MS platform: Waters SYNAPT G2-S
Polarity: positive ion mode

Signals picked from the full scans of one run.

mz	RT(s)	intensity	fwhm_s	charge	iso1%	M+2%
259.097	214	5.0e2	11	-	-	-
233.119	214	4.4e2	14	-	-	-
227.070	214	4.3e2	20	-	-	-
153.091	215	2.0e3	4	-	-	-
341.218	215	1.6e3	4	-	-	-
369.115	215	1.6e3	4	-	-	-
125.096	215	9.0e2	5	-	-	-
257.081	215	7.2e2	8	-	-	-
137.096	215	4.9e2	8	-	-	-
262.111	215	4.0e2	16	-	-	-
372.237	216	4.7e3	4	1	15	-
254.139	216	3.0e3	4	1	18	-
179.106	216	2.4e3	5	1	14	-
294.131	216	1.8e3	4	-	-	-
268.154	216	1.2e3	5	-	-	-
228.160	216	1.1e3	5	-	-	-
308.147	216	8.8e2	4	-	-	-
210.122	216	4.9e2	5	-	-	-
175.111	216	4.7e2	11	-	-	-
208.133	216	4.1e2	7	-	-	-
225.148	217	6.0e2	5	-	-	-
413.995	217	6.0e2	13	-	-	-
207.065	217	4.3e2	6	-	-	-
493.033	217	4.0e2	8	-	-	-
240.123	217	4.0e2	6	-	-	-
491.081	218	8.3e2	4	-	-	-
345.151	218	6.0e2	4	-	-	-
226.090	218	5.9e2	4	-	-	-
339.017	218	5.8e2	9	-	-	-
277.047	219	3.8e3	13	1	20	-
513.138	219	1.2e3	4	-	-	-
387.200	219	1.1e3	5	-	-	-
330.136	219	5.3e2	3	-	-	-
416.261	219	5.1e2	4	-	-	-
328.211	219	4.5e2	4	-	-	-
335.022	220	5.4e3	14	1	21	-
214.144	220	9.0e2	4	-	-	-
199.075	220	4.3e2	20	-	-	-
207.102	221	9.1e2	6	-	-	-
221.116	221	7.0e2	5	-	-	-
249.111	221	5.4e2	4	-	-	-
182.117	221	4.5e2	9	-	-	-
433.000	221	3.9e2	11	-	-	-
303.131	222	7.2e3	4	1	14	-
239.139	222	5.2e3	4	1	13	-
134.096	222	4.4e3	4	1	10	-
176.107	222	2.9e3	4	1	14	-
148.112	222	1.9e3	4	-	-	-
263.139	222	1.8e3	4	-	-	-
254.159	222	1.3e3	6	-	-	-
249.147	222	1.1e3	6	-	-	-
267.120	222	8.4e2	10	-	-	-
197.128	222	8.0e2	3	-	-	-
173.133	222	7.9e2	6	-	-	-
145.101	222	6.3e2	5	-	-	-
225.076	222	5.7e2	4	-	-	-
240.158	222	3.9e2	4	-	-	-
235.133	223	8.3e3	5	1	16	-
293.136	223	4.5e3	5	1	15	-
577.278	223	3.5e3	4	-	-	-
181.086	223	3.3e3	4	-	-	-
253.143	223	3.1e3	5	1	23	-
217.123	223	2.8e3	4	-	-	-
254.164	223	2.7e3	6	-	-	-
135.080	223	2.0e3	5	-	-	-
189.128	223	1.7e3	5	-	-	-
207.138	223	1.2e3	5	-	-	-
195.100	223	1.1e3	5	-	-	-
675.242	223	8.7e2	4	-	-	-
211.143	223	7.8e2	4	-	-	-
323.186	223	7.1e2	9	-	-	-
196.098	223	5.4e2	7	-	-	-
150.091	223	4.6e2	9	-	-	-
123.081	223	4.3e2	13	-	-	-
117.070	223	4.2e2	5	-	-	-
309.129	223	3.8e2	4	-	-	-
149.132	224	8.0e3	5	1	15	-
206.154	224	6.5e3	4	-	-	-
195.138	224	5.7e3	5	1	18	-
561.313	224	4.3e3	4	-	-	-
118.050	224	4.1e3	4	-	-	-
133.101	224	3.3e3	5	1	10	13
308.120	224	3.3e3	4	-	-	-
495.236	224	2.6e3	4	-	-	-
159.117	224	2.5e3	5	-	-	-
182.082	224	2.2e3	3	-	-	-
224.164	224	2.0e3	4	-	-	-
107.086	224	1.8e3	5	-	-	-
193.122	224	1.6e3	5	-	-	-
151.112	224	1.6e3	5	-	-	-
273.113	224	1.4e3	4	-	-	-
121.101	224	1.1e3	10	-	-	-
131.085	224	9.0e2	7	-	-	-
105.070	224	7.7e2	4	-	-	-
471.126	224	7.2e2	4	-	-	-
184.097	224	5.7e2	3	-	-	-
413.124	224	5.7e2	4	-	-	-
314.133	224	4.9e2	8	-	-	-
107.050	224	4.9e2	5	-	-	-
380.168	224	4.7e2	6	-	-	-
323.182	224	4.4e2	10	-	-	-
467.174	224	3.9e2	4	-	-	-
198.114	224	3.8e2	7	-	-	-
311.143	225	1.4e3	5	-	-	-
147.080	225	8.5e2	6	-	-	-
274.112	225	5.5e2	8	-	-	-
109.065	225	4.0e2	8	-	-	-
306.134	225	3.9e2	5	-	-	-
203.110	226	3.4e3	6	1	16	-
209.117	226	3.0e3	6	-	-	-
125.096	226	2.9e3	6	-	-	-
220.136	226	1.6e3	6	-	-	-
210.112	226	1.4e3	10	-	-	-
209.154	226	8.8e2	5	-	-	-
143.107	226	8.8e2	5	-	-	-
191.143	226	7.9e2	12	-	-	-
374.252	226	5.7e2	6	-	-	-
411.159	226	4.8e2	11	-	-	-
227.073	226	4.3e2	8	-	-	-
115.055	226	3.9e2	7	-	-	-
396.169	226	3.9e2	5	-	-	-
507.112	228	5.1e3	5	-	-	-
331.081	228	1.6e3	5	-	-	-
163.112	228	1.2e3	9	-	-	-
216.138	228	8.8e2	5	-	-	-
192.139	228	7.2e2	5	-	-	-
459.220	228	7.2e2	13	-	-	-
221.154	228	4.8e2	19	-	-	-
295.152	228	4.4e2	7	-	-	-
293.020	228	4.0e2	24	-	-	-
285.075	229	2.3e3	22	-	-	-
156.065	229	1.6e3	5	-	-	-
238.144	229	1.3e3	5	-	-	-
278.137	229	7.9e2	7	-	-	-
251.164	230	2.1e3	4	-	-	-
233.153	230	1.7e3	5	-	-	-
291.156	230	8.9e2	10	-	-	-
343.221	230	7.7e2	4	-	-	-
215.143	230	5.8e2	7	-	-	-
167.070	231	3.2e3	5	-	-	-
265.143	231	2.9e3	4	-	-	-
247.132	231	2.6e3	5	-	-	-
121.065	231	2.6e3	5	-	-	-
249.074	231	2.1e3	4	-	-	-
376.268	231	1.5e3	5	-	-	-
219.138	231	1.4e3	5	-	-	-
398.252	231	1.1e3	5	1	26	-
370.222	231	9.4e2	5	-	-	-
291.159	231	7.1e2	10	-	-	-
229.122	231	7.0e2	4	-	-	-
309.167	231	5.4e2	12	-	-	-
203.142	231	3.9e2	12	-	-	-
113.963	231	3.9e2	11	-	-	-
263.127	232	2.2e3	7	1	20	-
344.242	232	1.7e3	4	-	-	-
416.263	232	1.6e3	4	-	-	-
293.135	232	1.1e3	4	-	-	-
201.127	232	8.1e2	5	-	-	-
245.117	232	6.6e2	4	-	-	-
139.075	232	6.5e2	5	-	-	-
223.169	232	6.1e2	6	-	-	-
226.143	232	5.8e2	6	-	-	-
194.118	232	5.5e2	6	-	-	-
286.079	232	5.0e2	21	-	-	-
197.116	232	4.9e2	6	-	-	-
307.057	232	4.5e2	9	-	-	-
240.119	232	3.8e2	5	-	-	-
266.139	233	3.2e3	5	1	27	-
516.247	233	1.8e3	8	1	31	-
582.216	233	1.4e3	4	-	-	-
337.037	233	9.4e2	17	-	-	-
217.122	233	9.4e2	6	-	-	-
477.102	233	9.3e2	5	1	33	-
245.115	233	4.2e2	6	-	-	-
330.227	234	9.3e2	4	-	-	-
253.154	234	7.7e2	7	-	-	-
411.199	234	7.3e2	4	-	-	-
177.164	234	7.0e2	5	-	-	-
538.229	234	4.9e2	9	-	-	-
357.212	234	3.9e2	11	-	-	-
395.163	235	1.6e3	5	1	22	-
284.114	236	1.1e3	4	-	-	-
269.082	236	4.0e2	5	-	-	-
485.117	236	3.9e2	4	-	-	-
277.142	237	4.5e2	4	-	-	-
155.069	237	4.0e2	5	-	-	-
193.159	237	3.8e2	5	-	-	-
288.070	238	1.0e3	4	-	-	-
249.148	238	9.8e2	5	-	-	-
137.060	238	9.0e2	4	-	-	-
371.167	238	6.1e2	5	-	-	-
258.115	238	5.2e2	4	-	-	-
268.154	238	4.4e2	6	-	-	-
272.060	239	8.8e2	4	-	-	-
169.123	239	4.6e2	12	-	-	-
164.107	240	1.6e3	20	1	15	-
295.152	240	7.3e2	9	-	-	-
328.121	240	6.2e2	5	-	-	-
285.150	240	5.4e2	5	-	-	-
256.155	240	4.9e2	6	-	-	-
135.117	241	6.3e3	5	1	15	-
392.227	241	6.2e3	5	1	16	-
325.175	241	5.2e3	5	-	-	-
166.086	241	3.5e3	5	-	-	-
413.154	241	2.8e3	5	1	27	-
177.127	241	2.1e3	6	-	-	-
307.165	241	2.0e3	5	-	-	-
226.107	241	1.7e3	5	-	-	-
375.200	241	1.4e3	5	-	-	-
347.158	241	1.2e3	5	-	-	-
357.088	241	1.2e3	12	1	16	-
511.114	241	1.2e3	5	-	-	-
125.060	241	9.3e2	6	-	-	-
473.178	241	8.7e2	6	-	-	-
459.153	241	8.6e2	5	-	-	-
477.103	241	7.6e2	5	-	-	-
248.090	241	7.2e2	5	-	-	-
118.065	241	6.4e2	6	-	-	-
428.137	241	6.2e2	5	-	-	-
184.096	241	5.7e2	10	-	-	-
180.086	241	5.0e2	5	-	-	-
264.120	242	4.0e3	5	1	15	-
265.143	242	2.1e3	5	1	9	26
224.128	242	2.1e3	5	1	16	-
223.170	242	1.4e3	5	-	-	-
149.132	242	1.3e3	6	-	-	-
213.148	242	1.1e3	4	-	-	-
107.085	242	9.7e2	6	-	-	-
426.175	242	9.4e2	6	-	-	-
121.101	242	9.0e2	7	-	-	-
457.203	242	8.4e2	5	-	-	-
139.075	242	6.4e2	6	-	-	-
242.139	242	6.2e2	6	-	-	-
280.095	242	6.1e2	7	-	-	-
205.122	242	5.8e2	6	-	-	-
429.119	242	5.6e2	5	-	-	-
159.116	242	5.4e2	6	-	-	-
173.133	242	5.2e2	10	-	-	-
458.202	242	5.0e2	5	-	-	-
178.123	242	4.8e2	6	-	-	-
153.127	242	4.4e2	5	-	-	-
131.085	242	4.2e2	5	-	-	-
301.071	242	4.1e2	11	-	-	-
368.206	242	3.8e2	14	-	-	-
165.055	244	2.3e3	5	-	-	-
258.170	244	1.8e3	5	-	-	-
444.222	244	1.6e3	5	-	-	-
137.096	244	1.6e3	5	-	-	-
165.091	244	1.6e3	5	-	-	-
349.126	244	1.5e3	5	-	-	-
280.152	244	1.2e3	4	-	-	-
223.094	244	9.1e2	4	-	-	-
239.059	244	8.7e2	4	-	-	-
165.128	244	8.4e2	6	-	-	-
109.101	244	7.3e2	5	-	-	-
151.076	244	6.7e2	6	-	-	-
249.113	244	6.3e2	7	-	-	-
247.133	244	5.6e2	6	-	-	-
145.101	244	5.3e2	11	-	-	-
178.086	244	4.1e2	9	-	-	-
312.124	244	4.0e2	5	-	-	-
485.069	244	3.9e2	5	-	-	-
245.077	244	3.9e2	8	-	-	-
458.173	244	3.8e2	12	-	-	-
223.132	244	3.8e2	6	-	-	-
463.087	245	2.2e3	6	1	24	-
347.113	245	2.0e3	6	-	-	-
149.098	245	1.3e3	8	-	-	-
206.117	245	9.7e2	5	-	-	-
287.056	245	8.5e2	7	1	20	-
267.120	245	7.9e2	7	-	-	-
131.089	245	6.3e2	4	-	-	-
207.101	245	5.6e2	8	-	-	-
270.170	246	1.1e3	4	-	-	-
252.160	246	8.2e2	6	-	-	-
292.152	246	4.6e2	6	-	-	-
407.086	246	4.6e2	11	-	-	-
459.092	247	2.9e3	4	1	17	-
309.087	247	1.9e3	6	-	-	-
485.118	247	1.7e3	5	-	-	-
261.112	247	1.5e3	4	-	-	-
283.059	247	1.3e3	4	-	-	-
243.101	247	1.1e3	6	-	-	-
113.060	247	4.4e2	5	-	-	-
177.163	248	1.5e3	5	-	-	-
411.198	248	1.1e3	4	1	31	-
211.169	248	7.8e2	5	-	-	-
244.099	248	6.4e2	4	-	-	-
409.181	248	5.0e2	4	-	-	-
265.140	248	4.8e2	8	-	-	-
293.137	248	4.7e2	8	-	-	-
325.150	249	7.1e3	5	1	19	-
308.146	249	4.4e3	4	-	-	-
229.123	249	2.3e3	5	-	-	-
185.070	249	1.1e3	4	-	-	-
147.116	249	7.6e2	12	-	-	-
286.165	249	7.5e2	3	-	-	-
235.133	249	6.7e2	9	-	-	-
146.060	249	6.4e2	5	-	-	-
307.142	249	6.4e2	6	-	-	-
175.111	249	5.0e2	13	-	-	-
156.045	249	4.8e2	5	-	-	-
220.107	249	4.0e2	5	-	-	-
240.159	250	1.9e3	5	-	-	-
268.154	250	1.6e3	6	1	21	-
344.152	250	5.5e2	7	-	-	-
222.149	250	3.9e2	8	-	-	-
211.133	250	3.9e2	12	-	-	-
151.111	251	9.5e2	5	-	-	-
250.144	251	8.2e2	6	-	-	-
290.136	251	7.7e2	4	-	-	-
372.238	252	5.3e3	8	1	23	4
175.148	252	6.4e2	10	-	-	-
403.139	252	4.1e2	7	-	-	-
164.038	252	3.9e2	6	-	-	-
281.096	253	4.8e2	3	-	-	-
223.094	254	6.7e2	5	-	-	-
251.163	254	6.4e2	8	-	-	-
131.086	254	5.8e2	10	-	-	-
264.121	254	5.2e2	5	-	-	-
152.107	254	4.8e2	6	-	-	-
198.112	254	4.0e2	5	-	-	-
173.133	255	2.2e3	7	1	17	-
133.101	255	1.7e3	8	-	-	-
240.103	255	9.6e2	4	-	-	-
149.059	255	5.3e2	5	-	-	-
485.190	256	1.7e3	4	-	-	-
407.167	257	6.4e3	6	1	18	-
191.143	257	4.8e3	7	1	19	-
209.154	257	2.3e3	6	1	11	-
423.138	257	1.5e3	6	-	-	-
309.159	257	1.3e3	4	1	34	-
367.174	257	1.3e3	6	1	24	-
109.065	257	8.5e2	7	-	-	-
385.185	257	7.9e2	6	-	-	-
394.223	257	7.4e2	6	-	-	-
135.080	257	7.1e2	7	-	-	-
270.170	257	7.0e2	6	-	-	-
472.215	257	5.3e2	5	-	-	-
251.127	257	4.6e2	5	-	-	-
357.003	257	4.3e2	20	-	-	-
301.070	258	1.0e3	5	-	-	-
476.190	258	7.9e2	5	-	-	-
130.050	258	7.3e2	5	-	-	-
231.137	258	5.4e2	10	-	-	-
237.160	258	4.8e2	5	-	-	-
415.192	258	4.7e2	8	-	-	-
145.102	258	3.8e2	13	-	-	-
308.147	260	4.4e3	5	-	-	-
335.022	260	4.0e3	23	-	-	-
237.147	260	1.5e3	7	-	-	-
167.107	260	1.1e3	6	1	22	-
207.100	260	9.7e2	7	-	-	-
137.132	260	8.7e2	5	-	-	-
195.137	260	6.7e2	9	-	-	-
163.112	260	5.9e2	6	-	-	-
181.122	260	5.7e2	7	-	-	-
293.137	260	4.6e2	9	-	-	-
294.135	260	4.5e2	5	-	-	-
179.107	260	4.2e2	8	-	-	-
254.137	260	4.0e2	4	-	-	-
250.144	261	5.4e2	9	-	-	-
328.214	261	4.5e2	5	-	-	-
196.954	261	4.1e2	24	-	-	-
268.154	262	1.6e3	7	-	-	-
170.060	262	1.5e3	5	-	-	-
299.127	262	1.4e3	5	1	21	-
151.112	262	9.0e2	7	-	-	-
379.136	262	8.5e2	6	-	-	-
240.158	262	5.2e2	3	-	-	-
286.106	262	4.8e2	4	-	-	-
133.064	262	4.1e2	9	-	-	-
397.184	262	4.1e2	6	-	-	-
280.155	262	3.8e2	11	-	-	-
105.070	262	3.8e2	12	-	-	-
351.018	263	7.3e2	13	1	19	-
195.101	263	6.1e2	5	-	-	-
210.110	263	5.1e2	4	-	-	-
372.969	263	4.3e2	17	-	-	-
229.086	263	3.9e2	9	-	-	-
451.123	264	4.7e3	4	1	21	-
149.059	264	1.9e3	5	-	-	-
473.105	264	1.8e3	5	1	21	-
336.025	264	7.4e2	14	-	-	-
351.016	264	6.5e2	24	1	21	-
489.074	264	6.1e2	4	-	-	-
205.121	264	5.3e2	5	-	-	-
549.103	264	4.9e2	5	-	-	-
181.050	264	4.7e2	4	-	-	-
121.065	264	4.5e2	11	-	-	-
203.143	264	3.8e2	11	-	-	-
497.068	265	1.1e3	7	-	-	-
259.096	265	1.1e3	6	-	-	-
475.087	265	7.6e2	6	-	-	-
321.038	265	5.7e2	6	-	-	-
183.102	266	4.1e2	7	-	-	-
221.153	266	4.1e2	20	-	-	-
299.092	267	7.6e2	6	-	-	-
156.015	267	4.8e2	4	-	-	-
325.212	268	5.7e3	4	1	17	-
